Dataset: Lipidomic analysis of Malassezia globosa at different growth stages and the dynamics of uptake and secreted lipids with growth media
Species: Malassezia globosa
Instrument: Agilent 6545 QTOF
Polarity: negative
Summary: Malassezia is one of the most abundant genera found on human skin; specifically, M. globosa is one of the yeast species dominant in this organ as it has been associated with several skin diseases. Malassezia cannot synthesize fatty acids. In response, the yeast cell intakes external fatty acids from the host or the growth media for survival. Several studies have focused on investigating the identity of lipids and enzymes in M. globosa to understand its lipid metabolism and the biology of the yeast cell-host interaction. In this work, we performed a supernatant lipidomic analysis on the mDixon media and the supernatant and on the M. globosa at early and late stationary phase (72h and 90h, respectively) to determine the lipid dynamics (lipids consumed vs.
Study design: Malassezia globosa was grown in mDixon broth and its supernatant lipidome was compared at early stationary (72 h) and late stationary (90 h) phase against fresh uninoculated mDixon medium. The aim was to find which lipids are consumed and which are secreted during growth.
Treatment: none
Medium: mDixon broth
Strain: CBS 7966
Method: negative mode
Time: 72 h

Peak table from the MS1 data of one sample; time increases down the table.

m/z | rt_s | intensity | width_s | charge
128.998 | 1309 | 9.3e2 | 2 | -
825.630 | 1310 | 1.4e3 | 31 | -
1533.351 | 1310 | 9.8e2 | 5 | -
248.972 | 1311 | 1.1e3 | 8 | -
826.630 | 1311 | 9.7e2 | 12 | -
102.006 | 1311 | 1.3e3 | 4 | -
462.314 | 1312 | 1.3e3 | 16 | -
156.014 | 1312 | 1.3e3 | 5 | -
201.021 | 1312 | 8.9e2 | 3 | -
206.015 | 1313 | 1.1e3 | 5 | -
560.331 | 1313 | 8.9e2 | 2 | -
558.334 | 1313 | 8.9e2 | 13 | -
204.017 | 1313 | 1.5e3 | 9 | -
461.330 | 1313 | 1.3e3 | 7 | -
824.632 | 1313 | 9.3e2 | 17 | -
843.747 | 1314 | 1.4e3 | 5 | -
340.205 | 1314 | 1.3e3 | 5 | -
335.012 | 1314 | 9.9e2 | 4 | -
513.328 | 1314 | 9.4e2 | 23 | -
203.016 | 1315 | 1.3e3 | 5 | -
173.005 | 1315 | 1.1e3 | 8 | -
234.027 | 1315 | 1.0e3 | 6 | -
429.303 | 1315 | 1.5e3 | 13 | -
747.619 | 1315 | 1.1e3 | 4 | -
219.028 | 1315 | 8.7e2 | 12 | -
218.031 | 1315 | 8.9e2 | 12 | -
142.925 | 1316 | 1.0e3 | 3 | -
294.183 | 1316 | 9.7e2 | 7 | -
175.873 | 1317 | 1.1e3 | 7 | -
532.319 | 1317 | 9.3e2 | 8 | -
132.868 | 1318 | 9.4e2 | 11 | -
118.996 | 1319 | 1.2e3 | 12 | -
458.319 | 1319 | 1.0e3 | 8 | -
248.961 | 1319 | 9.7e2 | 6 | -
202.019 | 1319 | 1.5e3 | 6 | -
593.131 | 1320 | 1.1e3 | 7 | -
203.016 | 1321 | 1.2e3 | 11 | -
559.318 | 1321 | 1.0e3 | 4 | -
116.928 | 1321 | 1.7e3 | 3 | -
177.002 | 1321 | 9.4e2 | 12 | -
